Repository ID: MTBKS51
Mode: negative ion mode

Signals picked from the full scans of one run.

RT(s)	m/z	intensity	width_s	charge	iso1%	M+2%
622	165.864	6.1e0	4	-	-	-
622	122.894	5.1e0	3	-	-	-
623	676.370	2.6e1	4	-	-	-
623	127.874	2.4e1	14	-	-	-
623	206.828	7.1e0	5	-	-	-
623	151.882	7.1e0	4	-	-	-
624	170.836	1.2e1	4	-	-	-
624	174.869	1.1e1	6	-	-	-
625	159.861	9.2e0	5	-	-	-
625	127.872	2.4e1	13	-	-	-
625	118.991	1.3e1	7	-	-	-
626	117.931	2.4e1	6	-	-	-
626	164.838	1.1e1	7	-	-	-
626	207.841	1.0e1	4	-	-	-
626	110.945	3.0e0	3	-	-	-
626	134.897	2.7e1	11	-	-	-
626	418.973	1.5e1	4	-	-	-
626	101.943	1.3e1	4	-	-	-
627	197.811	2.1e1	5	-	-	-
627	173.875	9.1e0	3	-	-	-
627	112.984	7.1e0	7	-	-	-
627	168.842	1.5e1	4	-	-	-
627	406.258	3.0e0	5	-	-	-
628	122.894	8.1e0	4	-	-	-
628	197.815	2.9e1	5	-	-	-
628	146.939	1.3e1	6	-	-	-
628	162.986	9.1e0	3	-	-	-
628	135.907	7.1e0	4	-	-	-
629	102.949	2.3e1	17	-	-	-
629	159.871	1.5e1	6	-	-	-
629	339.198	1.0e1	3	-	-	-
629	118.930	1.1e1	8	-	-	-
629	183.018	9.1e0	5	-	-	-
630	187.853	8.6e0	4	-	-	-
630	405.269	1.4e1	4	-	-	-
631	173.876	1.1e1	4	-	-	-
631	143.865	1.0e1	4	-	-	-
631	178.983	9.1e0	4	-	-	-
631	112.987	6.1e0	7	-	-	-
631	249.150	1.4e1	7	-	-	-
631	649.319	9.1e0	3	-	-	-
631	311.171	5.1e0	4	-	-	-
632	207.837	1.4e1	5	-	-	-
632	218.873	8.3e0	3	-	-	-
633	118.897	3.0e0	4	-	-	-
635	249.155	1.2e1	7	-	-	-
635	144.917	1.2e1	5	-	-	-
635	135.905	6.1e0	6	-	-	-
635	145.930	1.1e1	4	-	-	-
636	114.935	1.1e1	4	-	-	-
636	721.365	3.0e1	20	-	-	-
636	207.833	9.1e0	3	-	-	-
636	153.877	7.1e0	3	-	-	-
636	180.894	4.1e0	4	-	-	-
637	118.926	1.0e1	5	-	-	-
638	218.876	9.1e0	3	-	-	-
638	118.994	6.1e0	7	-	-	-
639	136.897	1.2e1	8	-	-	-
639	216.854	1.5e1	4	-	-	-
639	125.937	1.2e1	4	-	-	-
640	162.840	2.1e1	8	-	-	-
640	141.870	1.2e1	3	-	-	-
640	137.010	3.3e1	29	-	-	-
640	199.849	1.4e1	4	-	-	-
641	114.938	1.3e1	5	-	-	-
641	187.980	6.9e0	3	-	-	-
642	197.811	2.7e1	7	-	-	-
642	161.860	1.4e1	6	-	-	-
642	147.892	3.0e0	5	-	-	-
643	168.983	4.1e0	3	-	-	-
644	162.983	1.3e1	8	-	-	-
644	249.165	5.1e0	5	-	-	-
644	118.991	1.1e1	3	-	-	-
644	177.853	8.9e0	5	-	-	-
645	141.870	1.4e1	5	-	-	-
645	216.858	9.1e0	4	-	-	-
645	134.896	2.2e1	3	-	-	-
646	405.268	1.5e1	5	-	-	-
646	265.151	1.1e1	3	-	-	-
647	118.995	1.2e1	3	-	-	-
647	272.803	8.1e0	5	-	-	-
647	151.878	7.1e0	5	-	-	-
647	144.921	1.1e1	3	-	-	-
648	117.927	2.4e1	7	-	-	-
648	199.805	1.6e1	7	-	-	-
648	117.931	2.4e1	8	-	-	-
648	170.835	2.0e1	9	-	-	-
648	114.936	1.3e1	17	-	-	-
648	153.875	8.1e0	6	-	-	-
648	165.858	6.1e0	5	-	-	-
649	118.990	7.6e0	4	-	-	-
649	209.838	5.1e0	5	-	-	-
649	134.988	1.3e1	17	-	-	-
649	151.878	7.1e0	5	-	-	-
649	123.901	6.1e0	12	-	-	-
650	159.868	9.4e0	4	-	-	-
650	174.833	9.1e0	7	-	-	-
650	172.833	1.5e1	12	-	-	-
650	337.206	7.1e0	6	-	-	-
651	217.861	1.0e1	3	-	-	-
651	129.873	9.1e0	4	-	-	-
651	206.827	7.1e0	4	-	-	-
652	183.024	6.1e0	4	-	-	-
653	197.812	3.4e1	12	-	-	-
653	146.939	1.6e1	6	-	-	-
653	172.871	8.9e0	4	-	-	-
653	143.869	6.1e0	4	-	-	-
653	164.839	1.2e1	6	-	-	-
653	418.971	9.0e0	4	-	-	-
653	198.871	5.1e0	4	-	-	-
654	134.893	2.6e1	18	-	-	-
654	125.929	1.6e1	5	-	-	-
654	117.929	2.9e1	17	-	-	-
654	160.846	2.8e1	11	-	-	-
654	162.840	2.1e1	4	-	-	-
655	206.970	1.2e1	10	-	-	-
655	145.932	1.2e1	6	-	-	-
655	272.785	6.1e0	3	-	-	-
655	229.019	5.7e0	4	-	-	-
656	188.837	4.1e0	6	-	-	-
657	265.152	2.1e1	5	-	-	-
657	144.926	1.7e1	4	-	-	-
657	379.213	1.4e1	5	-	-	-
657	159.872	1.3e1	4	-	-	-
657	205.837	1.0e1	4	-	-	-
657	112.985	9.1e0	4	-	-	-
658	137.010	2.9e1	13	-	-	-
658	141.868	1.4e1	4	-	-	-
659	164.840	1.4e1	6	-	-	-
659	405.267	1.9e1	12	-	-	-
659	183.014	1.1e1	4	-	-	-
659	143.871	5.2e0	3	-	-	-
660	127.873	2.8e1	16	-	-	-
660	207.836	1.3e1	4	-	-	-
660	125.935	1.6e1	4	-	-	-
660	199.864	1.5e1	4	-	-	-
661	146.938	1.2e1	9	-	-	-
661	101.941	1.2e1	7	-	-	-
661	165.854	4.1e0	5	-	-	-
661	195.816	2.4e1	6	-	-	-
661	161.860	1.9e1	4	-	-	-
661	178.982	1.0e1	10	-	-	-
662	118.994	1.0e1	6	-	-	-
662	145.938	5.6e0	4	-	-	-
664	206.975	1.4e1	12	-	-	-
664	157.866	1.0e1	5	-	-	-
664	178.977	1.0e1	9	-	-	-
664	127.875	2.5e1	4	-	-	-
665	125.930	1.5e1	5	-	-	-
665	173.873	1.5e1	4	-	-	-
665	103.921	1.3e1	8	-	-	-
665	187.973	7.1e0	4	-	-	-
665	164.829	5.2e0	5	-	-	-
665	168.841	1.3e1	4	-	-	-
665	162.986	1.0e1	12	-	-	-
665	126.879	4.1e0	7	-	-	-
666	125.879	3.6e1	4	-	-	-
666	339.202	8.1e0	3	-	-	-
666	112.990	5.1e0	10	-	-	-
666	168.837	1.2e1	9	-	-	-
666	135.904	7.1e0	6	-	-	-
666	311.167	6.3e0	6	-	-	-
666	172.879	5.8e0	2	-	-	-
666	142.876	3.0e0	4	-	-	-
667	151.883	1.1e1	4	-	-	-
667	201.804	5.6e0	4	-	-	-
668	172.833	1.5e1	3	-	-	-
668	141.867	1.2e1	4	-	-	-
668	118.929	9.1e0	10	-	-	-
669	379.213	8.1e0	5	-	-	-
669	227.799	6.1e0	3	-	-	-
669	265.158	2.0e1	5	-	-	-
669	405.271	1.5e1	3	-	-	-
669	146.944	1.2e1	5	-	-	-
670	195.817	2.4e1	5	-	-	-
670	177.855	6.1e0	3	-	-	-
670	164.836	1.0e1	5	-	-	-
670	157.861	7.1e0	5	-	-	-
671	127.870	2.7e1	7	-	-	-
671	125.928	1.8e1	4	-	-	-
671	199.810	1.3e1	6	-	-	-
671	123.904	6.1e0	3	-	-	-
671	153.874	6.1e0	4	-	-	-
672	162.842	2.7e1	5	-	-	-
672	197.812	3.1e1	18	-	-	-
672	141.873	1.4e1	4	-	-	-
673	114.931	1.6e1	8	-	-	-
673	145.928	8.1e0	5	-	-	-
673	114.936	1.2e1	6	-	-	-
673	122.897	5.1e0	10	-	-	-
674	168.842	1.2e1	5	-	-	-
674	112.991	7.6e0	4	-	-	-
674	206.972	1.2e1	4	-	-	-
674	162.986	1.0e1	4	-	-	-
674	165.870	5.2e0	2	-	-	-
675	174.874	1.5e1	6	-	-	-
675	135.895	5.1e0	3	-	-	-
676	143.867	7.1e0	4	-	-	-
676	217.862	7.1e0	4	-	-	-
676	118.991	6.9e0	5	-	-	-
676	146.946	1.0e1	4	-	-	-
677	117.928	2.9e1	4	-	-	-
677	195.812	2.6e1	8	-	-	-
677	162.839	2.3e1	6	-	-	-
678	103.921	1.5e1	5	-	-	-
679	102.951	2.1e1	31	-	-	-
680	199.859	1.2e1	4	-	-	-
680	144.920	1.0e1	3	-	-	-
680	293.184	7.1e0	4	-	-	-
680	160.845	3.0e1	39	-	-	-
680	297.157	2.9e1	15	-	-	-
680	127.871	2.0e1	7	-	-	-
680	178.984	1.2e1	4	-	-	-
680	337.213	5.1e0	4	-	-	-
681	170.837	1.9e1	4	-	-	-
682	141.868	1.3e1	5	-	-	-
682	174.870	9.4e0	3	-	-	-
682	162.980	1.3e1	4	-	-	-
683	206.973	1.6e1	6	-	-	-
683	125.875	3.1e1	17	-	-	-
683	179.843	7.1e0	4	-	-	-
684	127.876	2.0e1	5	-	-	-
684	215.868	6.1e0	8	-	-	-
684	162.842	2.6e1	10	-	-	-
684	125.930	1.8e1	6	-	-	-
684	405.272	1.7e1	8	-	-	-
684	157.866	9.1e0	5	-	-	-
684	293.174	6.1e0	5	-	-	-
685	141.872	1.2e1	3	-	-	-
685	103.925	1.0e1	11	-	-	-
685	118.929	1.1e1	4	-	-	-
685	172.867	7.1e0	6	-	-	-
685	122.893	5.1e0	6	-	-	-
686	102.947	2.3e1	10	-	-	-
686	197.807	2.2e1	4	-	-	-
686	183.016	1.3e1	8	-	-	-
686	162.990	7.2e0	6	-	-	-
686	349.239	4.1e0	5	-	-	-
686	174.833	1.4e1	6	-	-	-
686	144.927	6.1e0	3	-	-	-
687	134.992	1.0e1	5	-	-	-
687	207.836	8.1e0	4	-	-	-
688	134.894	2.9e1	4	-	-	-
688	485.281	1.4e1	8	-	-	-
688	815.506	3.0e0	5	-	-	-
688	297.153	2.1e1	4	-	-	-
688	164.838	1.4e1	5	-	-	-
688	178.868	6.1e0	3	-	-	-
689	195.812	1.9e1	8	-	-	-
689	162.982	1.1e1	9	-	-	-
690	123.903	8.1e0	4	-	-	-
690	339.206	7.1e0	4	-	-	-
690	125.873	3.0e1	14	-	-	-
690	168.838	1.5e1	9	-	-	-
690	153.873	9.1e0	5	-	-	-
690	113.929	5.6e0	3	-	-	-
692	127.876	2.5e1	10	-	-	-
692	127.872	2.0e1	9	-	-	-
692	172.832	1.5e1	5	-	-	-
692	146.938	1.1e1	9	-	-	-
692	145.932	7.1e0	4	-	-	-
693	117.929	3.1e1	10	-	-	-
694	137.010	3.1e1	45	-	-	-
694	653.382	9.1e0	5	-	-	-
694	208.829	7.1e0	6	-	-	-
695	122.897	6.8e0	4	-	-	-
695	159.865	1.2e1	6	-	-	-
695	176.852	6.1e0	4	-	-	-
695	113.928	6.1e0	6	-	-	-
696	485.277	9.1e0	2	-	-	-
696	297.150	2.7e1	5	-	-	-
696	216.860	7.3e0	5	-	-	-
696	174.829	6.9e0	5	-	-	-
696	176.828	5.1e0	6	-	-	-
697	144.926	8.1e0	5	-	-	-
697	217.858	7.1e0	6	-	-	-
698	134.898	2.5e1	7	-	-	-
698	297.749	5.1e0	5	-	-	-
698	135.905	8.1e0	7	-	-	-
699	114.933	1.4e1	5	-	-	-
699	183.019	1.0e1	7	-	-	-
699	151.876	6.1e0	4	-	-	-
700	170.838	2.3e1	5	-	-	-
701	102.948	2.3e1	23	-	-	-
701	172.836	2.0e1	8	-	-	-
701	162.988	1.1e1	7	-	-	-
701	101.941	1.0e1	9	-	-	-
701	159.869	7.1e0	5	-	-	-
701	125.874	2.4e1	16	-	-	-
702	100.932	3.2e1	17	-	-	-
702	162.840	2.4e1	12	-	-	-
702	114.937	1.6e1	7	-	-	-
702	174.867	1.2e1	5	-	-	-
702	146.939	1.2e1	3	-	-	-
703	162.843	2.5e1	8	-	-	-
703	113.931	5.1e0	3	-	-	-
704	141.869	1.3e1	2	-	-	-
704	266.153	1.1e1	8	-	-	-
704	325.191	6.1e0	4	-	-	-
705	135.896	7.7e0	5	-	-	-
705	134.895	3.1e1	22	-	-	-
706	160.843	2.9e1	6	-	-	-
706	112.989	1.2e1	9	-	-	-
706	162.980	1.1e1	6	-	-	-
706	117.930	2.4e1	11	-	-	-
707	405.270	1.9e1	10	-	-	-
707	172.872	5.7e0	4	-	-	-
707	199.807	1.5e1	8	-	-	-
707	134.990	1.0e1	4	-	-	-
707	128.934	7.1e0	3	-	-	-
708	118.927	1.7e1	4	-	-	-
708	141.874	9.4e0	7	-	-	-
708	505.265	5.1e0	4	-	-	-
708	123.907	7.1e0	9	-	-	-
709	101.937	1.5e1	4	-	-	-
709	207.841	9.1e0	5	-	-	-
709	103.919	8.1e0	5	-	-	-
710	118.995	7.1e0	2	-	-	-
710	197.815	2.9e1	4	-	-	-
710	136.891	1.2e1	8	-	-	-
710	112.983	8.1e0	7	-	-	-
711	197.806	2.4e1	4	-	-	-
711	266.148	1.0e1	5	-	-	-
712	653.367	1.3e1	6	-	-	-
712	159.874	1.2e1	7	-	-	-
712	517.149	3.0e0	5	-	-	-
712	118.904	5.1e0	6	-	-	-
713	144.924	1.0e1	8	-	-	-
713	165.863	6.1e0	4	-	-	-
714	141.867	1.4e1	8	-	-	-
714	172.865	1.3e1	8	-	-	-
714	178.976	9.1e0	3	-	-	-
715	205.845	1.4e1	6	-	-	-
715	103.913	6.7e0	4	-	-	-
715	197.808	2.1e1	6	-	-	-
715	118.935	1.2e1	5	-	-	-
715	183.015	8.1e0	6	-	-	-
716	125.872	2.2e1	4	-	-	-
716	118.927	1.3e1	4	-	-	-
716	215.871	5.1e0	5	-	-	-
716	170.840	2.1e1	3	-	-	-
717	311.174	1.7e1	5	-	-	-
717	125.929	1.7e1	14	-	-	-
717	112.991	9.1e0	5	-	-	-
717	339.215	7.1e0	5	-	-	-
717	101.932	7.1e0	4	-	-	-
717	177.855	5.1e0	5	-	-	-
718	127.871	1.9e1	3	-	-	-
718	297.151	1.3e1	7	-	-	-
718	118.993	9.1e0	6	-	-	-
718	197.812	2.8e1	13	-	-	-
719	143.868	1.4e1	3	-	-	-
720	172.835	2.3e1	12	-	-	-
720	168.838	1.7e1	10	-	-	-
720	159.872	8.7e0	5	-	-	-
720	157.866	4.1e0	3	-	-	-
720	117.926	2.6e1	7	-	-	-
721	189.850	5.1e0	2	-	-	-
721	199.807	2.1e1	11	-	-	-
721	125.878	2.1e1	11	-	-	-
721	207.838	1.1e1	3	-	-	-
723	485.279	2.3e1	5	-	-	-
723	162.846	2.1e1	6	-	-	-
724	134.896	2.7e1	5	-	-	-
724	102.946	1.9e1	9	-	-	-
724	134.985	9.1e0	6	-	-	-
725	195.813	2.2e1	7	-	-	-
725	123.907	7.1e0	8	-	-	-
725	103.917	5.1e0	3	-	-	-
725	170.832	2.0e1	7	-	-	-
725	136.894	1.4e1	4	-	-	-
725	143.872	5.1e0	5	-	-	-
726	217.872	5.1e0	4	-	-	-
727	114.939	1.1e1	4	-	-	-
727	112.988	7.1e0	3	-	-	-
727	117.930	2.7e1	11	-	-	-
727	153.879	1.0e1	4	-	-	-
727	118.994	9.1e0	7	-	-	-
727	155.873	4.1e0	5	-	-	-
728	164.846	1.0e1	5	-	-	-
728	445.253	1.4e1	4	-	-	-
729	134.893	3.2e1	8	-	-	-
729	102.954	1.3e1	2	-	-	-
729	152.900	6.1e0	3	-	-	-
729	127.869	1.4e1	5	-	-	-
729	114.934	1.1e1	4	-	-	-
730	141.867	1.3e1	5	-	-	-
730	144.923	1.2e1	4	-	-	-
730	174.831	1.1e1	10	-	-	-
730	113.928	5.1e0	5	-	-	-
731	125.931	1.4e1	9	-	-	-
731	206.971	1.2e1	4	-	-	-
731	178.870	5.1e0	4	-	-	-
732	210.823	5.1e0	4	-	-	-
732	162.986	1.9e1	4	-	-	-
732	141.872	1.0e1	6	-	-	-
733	102.950	2.1e1	4	-	-	-
733	136.898	1.9e1	6	-	-	-
733	162.981	9.1e0	6	-	-	-
734	183.018	9.6e0	6	-	-	-
